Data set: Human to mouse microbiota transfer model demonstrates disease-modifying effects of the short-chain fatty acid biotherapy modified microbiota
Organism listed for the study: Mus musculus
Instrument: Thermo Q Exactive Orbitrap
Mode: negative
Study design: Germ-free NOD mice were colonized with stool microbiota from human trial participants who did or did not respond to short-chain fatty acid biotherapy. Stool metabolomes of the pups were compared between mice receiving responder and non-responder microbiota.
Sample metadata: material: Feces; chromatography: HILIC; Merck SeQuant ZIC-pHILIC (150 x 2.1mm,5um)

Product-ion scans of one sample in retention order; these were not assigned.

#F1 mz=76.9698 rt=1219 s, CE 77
peak 59.967 / 10
peak 60.966 / 1
peak 76.970 / 100

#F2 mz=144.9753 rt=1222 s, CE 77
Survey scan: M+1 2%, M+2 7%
peak 56.995 / 32
peak 60.993 / 11
peak 99.926 / 100
peak 100.926 / 16
peak 101.924 / 4

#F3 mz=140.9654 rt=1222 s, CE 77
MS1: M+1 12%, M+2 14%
peak 56.995 / 5
peak 74.994 / 100
peak 75.994 / 13
peak 78.919 / 13
peak 97.931 / 19

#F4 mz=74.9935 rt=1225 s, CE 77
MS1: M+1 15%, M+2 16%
peak 73.233 / 1
peak 74.994 / 100

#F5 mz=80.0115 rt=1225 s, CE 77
peak 60.993 / 66
peak 61.988 / 100
peak 63.962 / 71

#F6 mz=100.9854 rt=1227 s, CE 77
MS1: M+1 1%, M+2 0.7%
peak 56.995 / 100
peak 60.993 / 75

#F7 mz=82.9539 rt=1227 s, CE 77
peak 66.959 / 15
peak 82.954 / 100

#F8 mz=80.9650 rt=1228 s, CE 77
peak 56.001 / 2
peak 61.988 / 5
peak 67.097 / 2
peak 80.965 / 100

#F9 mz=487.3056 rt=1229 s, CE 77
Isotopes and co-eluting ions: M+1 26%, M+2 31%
peak 52.543 / 51
peak 63.423 / 53
peak 64.206 / 50
peak 67.468 / 54
peak 96.960 / 100
peak 177.373 / 73
peak 202.434 / 68

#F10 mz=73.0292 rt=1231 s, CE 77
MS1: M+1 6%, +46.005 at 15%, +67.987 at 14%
peak 50.463 / 5
peak 51.758 / 5
peak 52.311 / 5
peak 73.029 / 100

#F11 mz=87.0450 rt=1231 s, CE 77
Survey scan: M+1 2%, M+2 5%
peak 79.340 / 17
peak 81.142 / 15
peak 87.045 / 100

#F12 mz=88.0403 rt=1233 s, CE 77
peak 59.014 / 26
peak 60.993 / 12
peak 88.040 / 100

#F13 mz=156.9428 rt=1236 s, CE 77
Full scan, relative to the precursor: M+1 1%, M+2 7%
peak 90.971 / 100

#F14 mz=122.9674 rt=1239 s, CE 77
peak 56.995 / 59
peak 59.985 / 100
peak 60.993 / 9
peak 61.988 / 17
peak 78.959 / 7
peak 94.030 / 13
peak 96.997 / 7
peak 109.017 / 10

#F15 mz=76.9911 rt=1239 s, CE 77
peak 53.773 / 6
peak 59.967 / 45
peak 76.991 / 100

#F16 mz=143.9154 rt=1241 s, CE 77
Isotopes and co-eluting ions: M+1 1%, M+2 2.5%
peak 56.995 / 25
peak 60.993 / 7
peak 76.991 / 4
peak 99.926 / 100
peak 100.926 / 13
peak 143.915 / 5

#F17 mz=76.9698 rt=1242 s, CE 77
peak 59.967 / 9
peak 73.398 / 1
peak 74.840 / 1
peak 76.970 / 100

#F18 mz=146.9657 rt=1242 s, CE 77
peak 61.988 / 100
peak 85.029 / 5
peak 101.924 / 11

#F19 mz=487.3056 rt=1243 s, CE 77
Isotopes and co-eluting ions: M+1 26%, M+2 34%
peak 61.988 / 50
peak 66.022 / 48
peak 77.040 / 51
peak 79.957 / 100
peak 83.090 / 45
peak 205.858 / 56
peak 277.117 / 59
peak 283.789 / 64
peak 291.719 / 56
peak 312.067 / 60

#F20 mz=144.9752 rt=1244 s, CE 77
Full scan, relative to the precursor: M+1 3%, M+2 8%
peak 56.995 / 29
peak 60.993 / 10
peak 99.926 / 100
peak 100.926 / 17
peak 101.924 / 4

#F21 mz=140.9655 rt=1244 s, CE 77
peak 56.995 / 7
peak 74.994 / 100
peak 75.994 / 16
peak 78.919 / 11
peak 97.931 / 19

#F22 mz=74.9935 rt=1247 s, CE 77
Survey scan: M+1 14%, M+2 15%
peak 74.024 / 4
peak 74.994 / 100

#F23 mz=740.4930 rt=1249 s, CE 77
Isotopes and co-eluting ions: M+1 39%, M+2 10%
peak 61.988 / 100

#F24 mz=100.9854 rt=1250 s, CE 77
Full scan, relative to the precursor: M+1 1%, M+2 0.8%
peak 56.995 / 100
peak 60.993 / 69
peak 61.988 / 4

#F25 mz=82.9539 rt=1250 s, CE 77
peak 66.959 / 17
peak 82.954 / 100

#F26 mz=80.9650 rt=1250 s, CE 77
peak 61.988 / 4
peak 80.965 / 100

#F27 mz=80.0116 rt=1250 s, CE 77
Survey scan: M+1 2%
peak 60.993 / 100
peak 61.988 / 69
peak 63.962 / 41

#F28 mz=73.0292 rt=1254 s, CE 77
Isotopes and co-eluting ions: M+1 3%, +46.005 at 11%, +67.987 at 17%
peak 53.240 / 5
peak 53.425 / 5
peak 57.993 / 6
peak 73.029 / 100

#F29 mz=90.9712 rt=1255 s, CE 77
peak 59.013 / 2
peak 59.967 / 1
peak 74.990 / 2
peak 75.962 / 1
peak 90.971 / 100

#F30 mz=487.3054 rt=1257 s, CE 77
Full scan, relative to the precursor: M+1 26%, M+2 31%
peak 79.957 / 61
peak 92.063 / 100
peak 92.069 / 84
peak 96.960 / 61
peak 130.104 / 44
peak 310.151 / 44

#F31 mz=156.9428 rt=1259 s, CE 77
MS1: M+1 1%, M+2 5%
peak 90.971 / 100

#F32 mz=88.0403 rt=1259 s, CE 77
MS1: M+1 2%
peak 58.018 / 11
peak 59.013 / 34
peak 88.040 / 100

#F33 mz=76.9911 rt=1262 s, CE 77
peak 59.967 / 50
peak 76.991 / 100

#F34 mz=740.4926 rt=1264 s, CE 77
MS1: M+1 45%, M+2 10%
peak 61.988 / 100

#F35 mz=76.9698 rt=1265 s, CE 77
peak 50.079 / 1
peak 50.285 / 1
peak 51.996 / 1
peak 59.967 / 10
peak 76.970 / 100

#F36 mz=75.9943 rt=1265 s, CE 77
peak 50.933 / 5
peak 51.978 / 5
peak 56.848 / 5
peak 59.967 / 48
peak 75.994 / 100

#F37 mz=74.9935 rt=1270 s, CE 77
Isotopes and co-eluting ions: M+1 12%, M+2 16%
peak 74.024 / 2
peak 74.994 / 100

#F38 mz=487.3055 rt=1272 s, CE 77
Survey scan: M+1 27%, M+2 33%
peak 62.957 / 80
peak 67.933 / 70
peak 79.957 / 88
peak 98.923 / 100
peak 148.888 / 82
peak 233.985 / 86
peak 295.827 / 89

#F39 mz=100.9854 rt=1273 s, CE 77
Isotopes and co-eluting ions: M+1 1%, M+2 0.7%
peak 56.995 / 100
peak 60.993 / 68

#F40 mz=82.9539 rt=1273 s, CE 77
peak 50.906 / 1
peak 66.959 / 16
peak 82.954 / 100

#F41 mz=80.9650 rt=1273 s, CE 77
peak 50.979 / 2
peak 61.988 / 5
peak 64.052 / 2
peak 80.965 / 100

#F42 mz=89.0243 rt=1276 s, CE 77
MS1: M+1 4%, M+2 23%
peak 59.013 / 22
peak 73.996 / 9
peak 89.024 / 100

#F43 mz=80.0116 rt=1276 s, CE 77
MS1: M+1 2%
peak 54.038 / 41
peak 60.993 / 77
peak 61.988 / 100
peak 73.001 / 46

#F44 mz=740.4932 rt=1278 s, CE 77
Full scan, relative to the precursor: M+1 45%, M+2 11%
peak 61.988 / 100

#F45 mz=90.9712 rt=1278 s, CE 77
peak 59.013 / 2
peak 59.967 / 1
peak 74.990 / 2
peak 75.962 / 1
peak 90.971 / 100

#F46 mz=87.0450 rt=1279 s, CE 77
peak 52.495 / 11
peak 54.776 / 11
peak 78.214 / 12
peak 79.132 / 12
peak 87.045 / 100

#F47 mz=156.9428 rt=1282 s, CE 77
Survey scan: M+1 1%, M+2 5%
peak 90.971 / 100

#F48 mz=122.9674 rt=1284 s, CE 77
peak 52.931 / 8
peak 56.995 / 53
peak 59.985 / 100
peak 61.988 / 19
peak 79.957 / 11
peak 80.965 / 9
peak 87.925 / 10
peak 109.017 / 14

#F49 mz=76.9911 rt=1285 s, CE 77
peak 59.967 / 41
peak 61.638 / 5
peak 69.258 / 6
peak 76.991 / 100

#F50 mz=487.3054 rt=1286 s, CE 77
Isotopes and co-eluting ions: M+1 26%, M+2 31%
peak 50.958 / 70
peak 52.964 / 70
peak 131.083 / 100
peak 199.916 / 87
peak 325.127 / 84

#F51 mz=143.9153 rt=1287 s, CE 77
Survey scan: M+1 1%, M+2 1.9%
peak 56.995 / 22
peak 60.993 / 7
peak 99.926 / 100
peak 100.926 / 13
peak 143.915 / 4

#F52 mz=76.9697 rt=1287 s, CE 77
peak 56.419 / 1
peak 57.356 / 1
peak 58.187 / 1
peak 59.967 / 11
peak 63.200 / 1
peak 76.970 / 100

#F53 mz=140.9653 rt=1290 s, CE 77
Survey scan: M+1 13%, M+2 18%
peak 74.993 / 100
peak 75.994 / 12
peak 78.919 / 7
peak 97.931 / 16

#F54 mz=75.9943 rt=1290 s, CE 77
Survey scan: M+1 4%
peak 59.967 / 35
peak 73.256 / 5
peak 75.994 / 100

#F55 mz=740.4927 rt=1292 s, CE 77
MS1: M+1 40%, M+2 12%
peak 61.988 / 100

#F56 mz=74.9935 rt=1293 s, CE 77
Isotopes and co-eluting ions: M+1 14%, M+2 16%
peak 74.024 / 2
peak 74.994 / 100

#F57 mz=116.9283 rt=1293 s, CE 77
peak 60.993 / 12
peak 73.029 / 4
peak 99.926 / 83
peak 100.926 / 10
peak 116.928 / 100

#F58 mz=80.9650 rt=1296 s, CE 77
peak 50.557 / 2
peak 56.538 / 2
peak 64.695 / 2
peak 65.833 / 2
peak 67.644 / 2
peak 80.965 / 100

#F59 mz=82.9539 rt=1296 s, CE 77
peak 51.066 / 1
peak 66.959 / 18
peak 82.954 / 100

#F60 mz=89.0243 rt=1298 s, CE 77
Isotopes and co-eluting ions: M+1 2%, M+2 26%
peak 50.918 / 7
peak 59.013 / 17
peak 89.024 / 100

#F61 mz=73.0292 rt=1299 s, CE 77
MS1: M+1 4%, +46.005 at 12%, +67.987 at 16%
peak 63.007 / 8
peak 65.857 / 6
peak 68.124 / 6
peak 68.287 / 6
peak 70.072 / 6
peak 73.029 / 100

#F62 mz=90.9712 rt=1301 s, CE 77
peak 59.013 / 1
peak 59.967 / 1
peak 74.990 / 2
peak 90.971 / 100

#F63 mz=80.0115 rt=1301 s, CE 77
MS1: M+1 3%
peak 60.993 / 100
peak 61.988 / 94
peak 63.962 / 68

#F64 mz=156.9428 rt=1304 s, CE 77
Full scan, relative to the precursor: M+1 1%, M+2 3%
peak 90.971 / 100

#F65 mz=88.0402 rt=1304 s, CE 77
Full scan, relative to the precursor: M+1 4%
peak 53.014 / 11
peak 59.013 / 25
peak 88.040 / 100

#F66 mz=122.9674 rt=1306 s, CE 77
peak 56.995 / 57
peak 59.985 / 100
peak 60.993 / 15
peak 61.988 / 24
peak 79.957 / 14
peak 80.965 / 9
peak 81.921 / 7
peak 87.925 / 11
peak 94.030 / 9

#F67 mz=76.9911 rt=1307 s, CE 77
peak 59.967 / 29
peak 76.991 / 100

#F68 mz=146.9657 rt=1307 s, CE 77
peak 61.988 / 100
peak 101.924 / 14

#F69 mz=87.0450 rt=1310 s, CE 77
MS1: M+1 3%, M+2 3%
peak 68.547 / 10
peak 69.144 / 10
peak 79.712 / 10
peak 87.045 / 100

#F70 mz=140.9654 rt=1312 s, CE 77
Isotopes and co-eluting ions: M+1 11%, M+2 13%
peak 74.993 / 100
peak 75.994 / 15
peak 78.919 / 9
peak 97.931 / 19

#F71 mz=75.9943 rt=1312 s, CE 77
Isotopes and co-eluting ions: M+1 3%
peak 55.970 / 5
peak 59.967 / 42
peak 63.017 / 4
peak 75.994 / 100

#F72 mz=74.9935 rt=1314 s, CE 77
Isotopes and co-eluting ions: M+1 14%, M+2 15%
peak 74.025 / 2
peak 74.993 / 100

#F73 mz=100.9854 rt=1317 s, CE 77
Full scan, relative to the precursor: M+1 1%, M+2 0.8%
peak 56.995 / 100
peak 60.993 / 68
peak 61.988 / 4

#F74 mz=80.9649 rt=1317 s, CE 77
peak 57.994 / 2
peak 66.009 / 2
peak 80.965 / 100

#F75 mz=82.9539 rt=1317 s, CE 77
peak 66.959 / 17
peak 82.954 / 100

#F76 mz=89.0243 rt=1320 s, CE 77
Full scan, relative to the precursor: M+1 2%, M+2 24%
peak 59.013 / 9
peak 63.997 / 7
peak 89.024 / 100

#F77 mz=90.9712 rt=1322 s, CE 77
peak 59.013 / 2
peak 74.991 / 2
peak 75.962 / 1
peak 90.971 / 100

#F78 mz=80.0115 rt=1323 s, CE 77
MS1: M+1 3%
peak 60.993 / 68
peak 61.988 / 100

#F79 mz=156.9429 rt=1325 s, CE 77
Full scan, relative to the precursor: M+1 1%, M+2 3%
peak 90.971 / 100

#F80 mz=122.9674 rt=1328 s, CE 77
peak 56.995 / 69
peak 59.985 / 100
peak 60.993 / 18
peak 61.988 / 32
peak 79.957 / 15
peak 80.965 / 14
peak 87.925 / 21
peak 94.030 / 12
peak 109.017 / 13

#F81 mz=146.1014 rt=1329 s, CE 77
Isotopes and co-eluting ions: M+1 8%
peak 56.995 / 23
peak 60.993 / 6
peak 61.988 / 100
peak 100.926 / 17
peak 101.924 / 6
peak 146.102 / 30

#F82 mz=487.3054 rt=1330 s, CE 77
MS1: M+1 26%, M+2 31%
peak 58.954 / 49
peak 84.079 / 53
peak 139.076 / 53
peak 140.029 / 56
peak 145.098 / 100
peak 185.797 / 55
peak 286.356 / 52
peak 338.316 / 54

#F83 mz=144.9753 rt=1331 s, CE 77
peak 56.995 / 21
peak 60.993 / 6
peak 99.926 / 100
peak 100.926 / 15
peak 101.924 / 5

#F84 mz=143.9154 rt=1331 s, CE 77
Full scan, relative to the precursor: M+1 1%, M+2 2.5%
peak 56.995 / 18
peak 60.993 / 5
peak 99.926 / 100
peak 100.926 / 13

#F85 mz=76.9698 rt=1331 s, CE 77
peak 59.825 / 1
peak 59.967 / 9
peak 76.970 / 100

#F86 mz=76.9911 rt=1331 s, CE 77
peak 57.568 / 5
peak 59.967 / 42
peak 60.966 / 6
peak 72.041 / 5
peak 76.991 / 100

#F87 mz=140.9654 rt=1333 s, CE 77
peak 56.995 / 6
peak 74.994 / 100
peak 75.994 / 13
peak 78.919 / 7
peak 97.931 / 21

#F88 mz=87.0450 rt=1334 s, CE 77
peak 50.790 / 9
peak 50.849 / 8
peak 87.045 / 100

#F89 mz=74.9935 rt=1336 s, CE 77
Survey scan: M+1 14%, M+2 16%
peak 74.024 / 3
peak 74.994 / 100

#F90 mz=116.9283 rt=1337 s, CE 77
peak 60.993 / 16
peak 72.969 / 4
peak 73.029 / 5
peak 99.926 / 83
peak 100.926 / 11
peak 116.928 / 100

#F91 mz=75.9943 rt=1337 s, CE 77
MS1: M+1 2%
peak 56.010 / 7
peak 59.967 / 58
peak 66.988 / 7
peak 73.420 / 7
peak 75.994 / 100
